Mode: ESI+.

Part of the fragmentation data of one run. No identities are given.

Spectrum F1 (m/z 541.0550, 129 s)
  peak_mz rel. int.
 271.0311      1000
 156.0094       501
 272.0333       284
 273.0212       191
 363.0189       135
 435.0508        88
 479.8976        88
 387.1840        83
  82.0290        81
 235.9799        81
 387.0074        81
 527.4031        81
 509.0694        71
 470.9261        68
 269.1269        66
 353.1154        66
 409.1765        66
 539.2418        66
 228.9414        64
 460.0824        64
 115.0122        61
 425.0535        61

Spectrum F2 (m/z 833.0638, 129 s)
  peak_mz rel. int.
 293.0132      1000
 563.0389       293
 294.0138       126
 311.0187       117
 295.0031        83
 384.9800        80
 161.0018        76
 324.9511        76
 689.5804        76
 254.0126        73
 304.0138        71
 564.0344        71
 471.9168        64
 674.3727        64
 362.9933        60
 545.1053        60
 665.4185        57
 578.5346        55
 644.0494        55
 644.5195        55
 725.8551        55
 296.0187        53

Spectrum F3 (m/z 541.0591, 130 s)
  peak_mz rel. int.
 271.0311      1000
 156.0103       325
 272.0310       120
 273.0305        53
 192.8904        40
 270.9676        39
 363.0204        37
 328.0920        36
 173.0814        32
 459.4102        32
 288.9738        31
 275.0771        28
 388.9721        28
 441.4754        27
 269.1336        26
 325.1606        26
 158.0047        25
 267.1504        25
 272.1227        25
 411.0764        25
 419.9779        25
 254.9209        23

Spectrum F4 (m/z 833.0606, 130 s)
  peak_mz rel. int.
 293.0132      1000
 563.0570       145
 294.0110       132
 295.0091       111
 271.0265       107
 311.0223        91
 597.0012        85
 564.0410        83
 642.3643        69
 603.5815        54
 566.0417        50
 636.9917        47
 637.4919        45
 334.0513        42
 683.9772        39
 644.1161        38
 483.5325        37
 581.5020        37
 743.0244        37
 287.9721        35
 519.4572        35
 559.0966        35

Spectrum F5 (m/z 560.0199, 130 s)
  peak_mz rel. int.
 293.0143      1000
 271.0327       168
 294.0131       114
 292.9781        95
 156.0115        94
 311.0298        61
 295.0060        60
 273.0250        57
 540.0106        48
 547.4526        45
 270.9536        41
 283.0187        38
 487.9529        37
 227.1068        36
 425.5173        36
 527.9835        36
 332.0835        34
 363.0159        34
 291.2084        33
 301.9285        31
 373.6523        31
 476.5144        31

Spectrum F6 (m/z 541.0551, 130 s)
  peak_mz rel. int.
 271.0310      1000
 156.0091       363
 272.0323       199
 273.0295       100
 158.0083        72
 108.0402        32
 157.0170        31
 323.1189        31
 344.9934        29
 387.0375        28
 412.9424        26
 281.1401        24
 458.4935        22
 472.0779        21

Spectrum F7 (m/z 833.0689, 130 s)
  peak_mz rel. int.
 293.0132      1000
 294.0182       191
 563.0449       137
 295.0090        83
 363.0059        71
 311.0290        69
 292.9530        49
 563.1792        45
 598.0248        37
 699.9011        37
 427.0532        36
 584.0438        36
 830.0355        36
 246.9857        35
 443.4029        33
 565.0354        33
 466.0559        31
 597.0164        31
 649.9286        31
 270.9876        30
 593.6085        30
 326.9913        29

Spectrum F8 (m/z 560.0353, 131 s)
  peak_mz rel. int.
 293.0157      1000
 271.0338       124
 156.0113       105
 345.0042        93
 231.0957        59
 290.0149        59
 311.0310        56
 467.0351        54
 276.0703        49
 294.9999        44
 301.1772        38
 364.0107        38
 363.9878        37
 193.0830        35
 482.5635        35
 354.8263        33
 420.1451        33
 429.1727        31
 154.9386        30
 344.1170        30
 361.2452        30
 293.1007        29

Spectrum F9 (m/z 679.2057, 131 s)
  peak_mz rel. int.
 409.1871      1000
 410.1833       262
 411.1977       235
 347.9866       154
 622.0245       139
 156.0114       136
 579.0075       117
 205.0504       114
 271.0379       111
 471.6685       108
 376.3198        89
 483.6612        86
 493.6042        83
 580.4584        83
 597.0059        83
 258.9256        80
 443.1711        80
 273.0259        77
 484.9471        77
 506.0024        74
 611.0516        74
 482.1100        71

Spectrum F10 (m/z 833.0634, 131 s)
  peak_mz rel. int.
 293.0150      1000
 563.0366       168
 294.0168       140
 295.0086        89
 564.0484        68
 565.0335        47
 271.0368        43
 311.0295        43
 805.2462        26
 747.0189        26
 344.9968        25
 673.9915        25
 539.5235        24
 313.0152        23
 569.8927        21

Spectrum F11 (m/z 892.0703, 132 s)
  peak_mz rel. int.
 622.0300      1000
 271.0306       506
 623.0316       253
 156.0106       202
 272.0410       161
 540.0015       111
 599.0087        80
 157.0140        78
 578.2614        76
 273.0302        70
 535.0311        68
 558.0195        68
 805.0728        62
 289.9392        56
 456.3996        56
 490.2623        56
 267.9729        54
 293.0145        54
 655.5107        54
 253.9094        53
 263.9565        53
 505.9323        53

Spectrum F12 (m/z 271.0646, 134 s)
  peak_mz rel. int.
 156.0107      1000
 108.0439       144
 157.0159        96
 116.0268        61
 158.0102        40
